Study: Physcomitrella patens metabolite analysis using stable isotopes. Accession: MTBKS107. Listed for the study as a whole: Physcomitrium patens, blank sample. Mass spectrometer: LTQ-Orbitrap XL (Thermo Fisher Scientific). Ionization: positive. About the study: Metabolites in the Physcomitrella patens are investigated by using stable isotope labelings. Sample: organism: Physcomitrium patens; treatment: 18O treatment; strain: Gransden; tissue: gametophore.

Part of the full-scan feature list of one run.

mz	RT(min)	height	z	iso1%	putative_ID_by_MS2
243.183	15.58	1.5e5	2	21
754.288	15.71	4.8e5	1	32
392.101	15.79	2.0e6	1	16
267.134	15.79	3.1e5	1	13
180.144	15.93	1.0e7	1	5
332.134	15.93	4.9e5	1	15
398.156	15.96	2.4e5	1	20
180.144	15.98	2.5e7	2	23
359.280	15.98	1.4e7	1	23
286.191	15.98	3.0e5	1	18
300.207	15.98	2.3e5	1	20
244.144	15.98	2.3e5	1	13
180.140	16.01	1.9e5	2	30
186.956	16.20	2.5e5	-	-
158.961	16.20	1.6e5	-	-
215.662	16.23	2.0e6	2	25
430.318	16.23	7.7e5	1	27
239.149	16.31	4.5e5	1	11
256.175	16.31	4.3e5	1	11
284.207	16.31	1.9e5	1	14
384.150	16.35	1.7e5	1	14
476.187	16.39	4.7e5	1	21
309.181	16.44	2.9e5	1	17
158.003	16.48	2.0e5	-	-
342.176	16.52	3.7e5	1	13
196.130	16.70	7.2e5	2	21
391.253	16.70	5.1e5	1	21
367.123	16.70	3.0e5	1	12
158.003	16.70	1.8e5	-	-
261.144	16.73	1.2e6	1	12
186.956	16.73	2.6e5	1	4
359.281	16.73	2.3e5	1	20
413.142	16.73	1.6e5	1	15
187.152	16.92	3.0e7	2	24
384.150	16.92	3.4e5	1	13
373.296	16.94	2.5e7	1	24
244.145	16.94	4.6e5	1	12
314.223	16.94	3.7e5	1	21
326.145	16.94	2.7e5	1	12
286.191	16.94	2.7e5	1	18
187.156	16.97	2.7e5	2	15
170.160	16.97	2.6e5	2	24
187.155	17.00	4.2e5	2	18
373.305	17.00	2.1e5	1	20
339.312	17.00	1.6e5	1	20
180.144	17.05	2.1e5	2	22
359.281	17.08	1.5e5	1	21
468.171	17.12	9.2e5	1	21
158.961	17.12	2.4e5	-	-
187.653	17.18	5.5e6	1	1
187.154	17.18	6.7e5	2	20
187.149	17.18	5.1e5	2	26
373.289	17.18	2.2e5	-	-
272.176	17.20	3.3e5	1	15
261.145	17.26	2.4e6	1	13
205.097	17.26	1.3e6	1	16
188.071	17.29	3.1e5	1	8
199.649	17.38	4.8e5	2	24
300.202	17.38	3.5e5	1	12
388.087	17.38	1.7e5	1	13
152.128	17.42	4.8e5	1	6
323.197	17.42	4.3e5	1	16
390.187	17.42	3.0e5	1	14
135.102	17.46	2.9e6	1	6
180.159	17.46	2.4e5	1	9
158.003	17.66	1.8e5	-	-
519.230	17.79	2.7e5	1	22
390.187	17.83	6.6e5	1	18
301.080	17.83	1.9e5	1	11
299.076	17.83	1.5e5	1	14
303.085	17.83	1.4e5	1	12
186.956	17.91	1.7e5	1	4
158.003	17.95	1.5e5	-	-
275.197	18.04	6.1e5	1	14
404.119	18.08	7.1e5	1	18
387.092	18.08	5.4e5	1	17
406.123	18.08	2.2e5	1	12
548.161	18.08	2.0e5	1	22
163.039	18.12	4.0e5	1	7
301.080	18.12	3.7e5	1	15
165.043	18.12	3.5e5	1	9
299.076	18.12	3.3e5	1	14
303.085	18.12	2.8e5	1	12
464.140	18.12	1.7e5	1	19
295.129	18.16	3.8e5	1	16
163.039	18.16	3.2e5	1	9
390.140	18.32	9.0e5	1	18
355.102	18.32	4.0e5	1	16
337.092	18.32	1.8e5	1	16
206.657	18.36	4.3e6	2	25
412.307	18.39	1.8e6	1	27
187.152	18.39	3.3e5	2	25
373.296	18.39	2.2e5	1	23
344.134	18.49	2.5e5	1	16
296.161	18.61	4.5e5	1	14
207.159	18.61	3.3e5	-	-
413.310	18.61	3.0e5	1	10
229.155	18.64	4.7e5	1	11
337.212	18.64	2.7e5	1	18
418.134	18.64	1.7e5	1	17
378.649	18.64	1.7e5	2	36
386.647	18.72	1.8e5	2	35
316.212	18.76	2.8e5	1	18
393.139	18.80	2.3e5	1	17
428.176	18.80	2.1e5	1	16
130.159	18.89	2.9e5	1	8
369.644	18.89	1.7e5	2	38
130.159	18.97	3.1e5	1	7
273.217	19.06	2.6e5	1	15
374.145	19.10	2.6e5	1	16
328.103	19.10	1.5e5	1	16
378.649	19.14	1.9e5	2	40
186.956	19.31	1.6e5	-	-
334.140	19.48	3.1e5	1	16
186.956	19.52	3.2e5	-	-
158.961	19.52	2.1e5	1	3
404.155	19.56	6.3e5	1	20
333.097	19.56	1.5e5	1	17
158.003	19.60	2.2e5	-	-
273.217	19.63	9.1e6	1	15
259.202	19.74	1.6e5	1	14
548.161	19.78	2.2e5	1	23
531.135	19.78	1.6e5	1	22
186.956	19.99	3.2e5	1	4
395.097	19.99	2.2e5	1	17
158.961	19.99	2.0e5	1	1
158.003	20.03	2.0e5	-	-
382.161	20.07	1.2e6	1	19
158.003	20.15	1.6e5	-	-
273.217	20.23	2.8e5	1	14
305.189	20.23	2.5e5	1	10
287.233	20.48	2.6e6	1	16
307.202	20.56	4.1e5	1	19
186.956	20.60	1.7e5	-	-
424.181	20.64	1.5e5	1	12
518.217	20.72	3.7e5	1	23
340.160	20.72	2.8e5	1	12
430.134	20.80	6.7e5	1	19
413.108	20.80	4.6e5	1	18
395.097	20.80	3.8e5	1	19
410.202	20.80	2.0e5	1	18
375.165	20.80	1.5e5	1	19
412.206	20.80	1.5e5	1	16
393.176	20.80	1.4e5	1	19
392.218	20.85	4.0e5	1	22
360.129	20.93	3.9e5	1	17
468.161	20.93	1.6e5	1	20
460.145	21.05	2.6e5	1	17
425.108	21.05	1.5e5	1	16
287.221	21.09	1.6e5	1	14
287.239	21.12	4.0e5	1	14
158.003	21.12	1.6e5	-	-
287.233	21.15	3.4e7	1	16
573.459	21.15	7.4e5	1	34
158.003	21.38	2.0e5	-	-
352.160	21.42	4.2e5	1	14
350.207	21.49	1.5e5	1	16
346.212	21.53	5.6e6	1	20
360.129	21.53	3.7e6	1	16
702.224	21.53	6.5e5	1	33
591.156	21.53	4.1e5	1	26
276.144	21.53	3.8e5	1	14
325.092	21.53	3.6e5	1	16
289.071	21.53	2.5e5	1	14
497.114	21.53	2.1e5	1	22
685.197	21.53	1.5e5	1	29
479.103	21.53	1.5e5	1	18
212.118	21.56	3.8e5	1	13
158.003	21.72	1.7e5	-	-
321.217	21.93	4.2e5	1	20
212.164	21.93	1.7e5	1	13
426.197	21.98	2.0e5	1	17
378.185	22.10	3.8e5	-	-
232.980	22.10	1.6e5	1	5
395.193	22.23	1.4e6	1	20
377.182	22.23	1.0e6	-	-
397.197	22.23	9.9e5	1	18
412.219	22.23	9.9e5	1	19
379.187	22.23	7.3e5	1	17
414.224	22.23	6.9e5	1	18
321.218	22.27	2.4e5	1	19
360.228	22.68	1.3e7	1	22
290.160	22.68	1.4e6	1	15
384.186	22.68	2.6e5	1	15
364.223	22.68	2.1e5	1	17
234.097	22.68	1.5e5	1	7
410.202	22.78	6.1e5	1	18
393.175	23.01	1.0e6	1	19
1118.262	23.09	6.2e5	1	43
1118.462	23.09	6.2e5	1	30
1118.662	23.09	5.7e5	1	25
1118.061	23.09	5.3e5	1	69
1118.863	23.09	5.0e5	1	17
1117.861	23.09	4.3e5	-	-
1115.263	23.12	2.0e6	1	39
1115.063	23.12	1.9e6	1	49
1115.463	23.12	1.9e6	1	25
1114.863	23.12	1.7e6	1	76
1115.663	23.12	1.6e6	1	22
1114.663	23.12	1.1e6	-	-
1114.463	23.12	6.9e5	-	-
1114.262	23.12	2.5e5	-	-
158.003	23.12	1.6e5	-	-
1393.326	23.12	1.6e5	2	112
186.956	23.32	3.5e5	1	3
158.003	23.32	1.6e5	-	-
354.176	23.49	2.1e5	1	15
356.180	23.49	1.5e5	1	16
490.228	23.61	3.7e5	1	24
473.202	23.61	2.6e5	1	26
207.138	23.61	2.2e5	1	14
637.275	23.89	8.6e5	1	33
635.271	23.89	6.1e5	1	35
641.284	23.89	4.0e5	1	34
388.160	24.01	1.8e5	1	16
1115.063	24.13	2.7e5	1	43
1115.463	24.13	2.3e5	1	26
1114.863	24.13	2.2e5	1	75
1115.664	24.13	1.9e5	1	18
1115.263	24.17	2.2e5	1	35
1114.662	24.17	1.5e5	-	-
450.187	24.31	2.8e5	1	21
158.003	24.43	1.6e5	-	-
158.003	24.68	1.6e5	-	-
571.087	24.72	2.7e5	1	32
575.096	24.72	1.6e5	1	31
637.275	24.83	1.2e6	1	35
635.271	24.83	8.2e5	1	37
641.284	24.83	6.0e5	1	33
258.243	24.99	2.2e5	1	17
457.207	25.33	3.6e5	1	24
474.234	25.33	1.5e5	1	22
158.003	25.33	1.5e5	-	-
426.233	25.50	4.1e5	1	20
409.207	25.50	3.9e5	1	19
353.144	25.54	1.9e5	1	15
158.003	25.89	1.6e5	-	-
163.133	26.11	4.0e5	1	7
102.091	26.11	1.5e5	-	-
158.003	26.15	1.6e5	-	-
186.956	26.23	2.2e5	-	-
158.961	26.23	1.5e5	-	-
158.003	26.36	1.4e5	-	-
207.159	26.87	1.2e6	1	10
224.186	26.87	8.6e5	1	12
252.217	26.87	3.2e5	1	13
571.087	26.91	1.5e5	1	27
102.091	26.91	1.5e5	-	-
102.091	27.67	1.5e5	-	-
158.003	27.67	1.5e5	-	-
158.003	27.89	1.5e5	-	-
186.956	28.01	2.1e5	-	-
186.956	28.19	2.4e5	1	3
442.228	28.35	6.3e6	1	20
249.061	28.35	6.1e5	1	9
351.129	28.35	5.5e5	1	15
866.423	28.35	4.7e5	1	38
369.139	28.35	4.3e5	1	15
425.202	28.35	3.6e5	1	21
447.184	28.35	2.5e5	1	17
231.050	28.35	2.5e5	1	11
849.396	28.35	2.4e5	1	40
177.149	28.35	1.8e5	1	10
247.045	28.35	1.8e5	1	7
470.260	28.35	1.6e5	1	17
333.118	28.35	1.5e5	1	15
317.123	28.35	1.5e5	1	12
102.091	28.42	1.5e5	-	-
102.091	28.76	1.5e5	-	-
320.170	28.88	3.4e5	1	15
539.249	28.93	5.3e5	1	30
543.257	28.93	2.5e5	1	28
102.091	29.14	1.7e5	-	-
186.956	29.18	2.0e5	-	-
539.249	29.56	1.8e5	1	29
571.087	30.07	2.3e5	1	33
102.091	30.20	1.8e5	-	-	C5H12NO+
223.064	30.24	1.4e5	-	-
571.087	30.58	1.9e5	1	34
186.956	30.79	4.0e5	1	4
102.091	30.83	2.1e5	-	-
158.961	30.87	1.9e5	1	3
213.149	31.04	1.9e5	1	13
244.191	31.55	3.3e5	1	13
102.091	31.68	1.9e5	-	-
186.956	31.94	1.4e5	-	-
102.091	31.98	1.9e5	-	-
102.092	32.11	1.6e5	-	-
223.064	32.19	2.8e5	-	-
102.091	32.45	1.8e5	-	-
223.064	32.87	3.5e5	-	-
102.091	33.08	2.2e5	-	-
186.956	33.64	1.6e5	-	-
228.269	33.77	5.1e5	1	15
102.091	34.03	2.2e5	-	-
318.300	34.32	1.5e5	1	18
102.091	34.82	2.4e5	-	-
102.091	35.45	2.2e5	-	-
228.196	35.53	7.6e5	1	13
223.063	35.65	1.3e6	1	6
224.063	35.69	1.8e5	1	4
186.956	36.06	1.5e5	1	3
102.091	36.22	2.6e5	1	5
432.238	36.67	1.9e6	1	27
418.222	36.67	1.2e6	1	26
165.076	36.70	2.1e5	1	3
387.180	36.73	6.0e6	1	25
404.207	36.73	5.2e6	1	25
790.380	36.73	2.3e6	1	48
474.249	36.73	2.6e5	1	25
285.133	36.73	2.6e5	1	12
489.227	36.73	2.5e5	1	29
488.264	36.73	2.3e5	1	31
267.123	36.73	1.9e5	1	11
652.406	36.73	1.5e5	1	32
249.206	36.77	2.5e6	1	14
266.233	36.77	1.0e6	1	16
280.248	36.80	2.0e5	1	14
294.264	36.84	3.1e5	1	15
102.091	37.03	2.4e5	-	-
256.300	37.11	4.3e5	1	17
102.091	37.42	1.7e5	-	-
102.091	37.51	2.3e5	-	-
387.180	37.60	1.6e5	1	22
102.092	37.78	2.1e5	-	-
518.324	37.83	1.5e5	1	27
102.091	38.47	2.4e5	-	-	C5H12NO+
102.091	39.25	2.2e5	-	-
102.091	39.53	2.0e5	-	-
502.293	39.94	1.5e5	1	23
638.439	40.12	2.3e5	1	30
284.331	40.26	2.0e5	1	19
544.340	40.35	3.0e5	1	30
520.340	40.39	4.8e5	1	30
343.266	40.49	1.8e5	1	21
415.212	40.73	4.2e6	1	26
432.238	40.73	3.8e6	1	26
460.269	40.73	1.7e6	1	29
446.254	40.73	1.7e6	1	27
846.443	40.73	1.5e6	1	54
516.296	40.73	2.4e5	1	28
502.280	40.73	2.3e5	1	28
299.149	40.73	1.7e5	1	13
749.520	40.88	2.8e5	1	51
911.573	40.88	1.8e5	1	53
753.551	40.88	1.7e5	-	-
544.340	40.92	2.3e5	1	33
271.242	40.97	2.0e5	1	20
102.091	40.97	2.0e5	-	-
928.599	41.01	6.2e5	1	55
587.467	41.06	3.3e5	1	44
454.293	41.93	3.2e5	1	21
223.064	42.16	2.9e5	1	5
297.083	42.16	2.6e5	1	19
341.251	42.43	1.6e5	-	-
591.499	42.48	1.8e5	-	-
933.634	42.75	1.7e5	-	-
102.091	42.84	1.5e5	-	-
932.631	42.89	3.3e5	-	-
748.476	43.16	2.3e5	1	39
621.271	43.24	6.7e5	1	39
102.091	43.24	1.7e5	-	-
102.091	43.55	1.5e5	-	-
496.340	43.68	8.8e5	1	26
775.536	44.40	5.5e5	1	47
937.589	44.40	3.1e5	1	55
954.615	44.53	1.1e6	1	59
613.483	44.58	8.4e5	1	42
636.424	44.71	2.0e5	1	36
650.439	44.76	4.6e5	1	38
273.258	45.40	1.8e5	1	21
810.492	45.67	2.4e5	1	47
954.615	46.13	6.0e5	1	58
639.499	46.41	2.0e5	1	45
327.271	46.41	1.9e5	-	-
389.112	46.63	1.7e5	1	22
338.342	47.28	2.3e6	1	24
825.551	47.28	3.3e5	1	54
1004.631	47.32	1.1e6	1	60
663.498	47.32	3.9e5	1	46
987.605	47.32	1.6e5	1	62
639.499	48.17	2.4e5	1	43
818.578	48.40	8.5e5	1	51
623.287	48.49	4.8e5	1	40
769.487	49.08	1.6e5	1	46
747.505	49.16	5.5e5	1	49
585.452	49.20	1.7e6	1	41
729.494	49.20	1.7e5	1	45
785.460	49.20	1.5e5	1	47
764.531	49.32	2.8e6	1	48
778.547	49.32	3.4e5	1	46
639.499	49.62	5.3e5	1	46
801.552	49.62	2.8e5	1	53
335.258	49.62	1.7e5	1	20
589.483	49.86	4.6e5	1	41
751.536	49.86	1.8e5	-	-
750.479	50.08	1.4e5	1	45
768.562	50.13	1.2e6	1	49
980.631	50.46	9.1e5	1	61
748.464	50.65	2.1e5	1	45
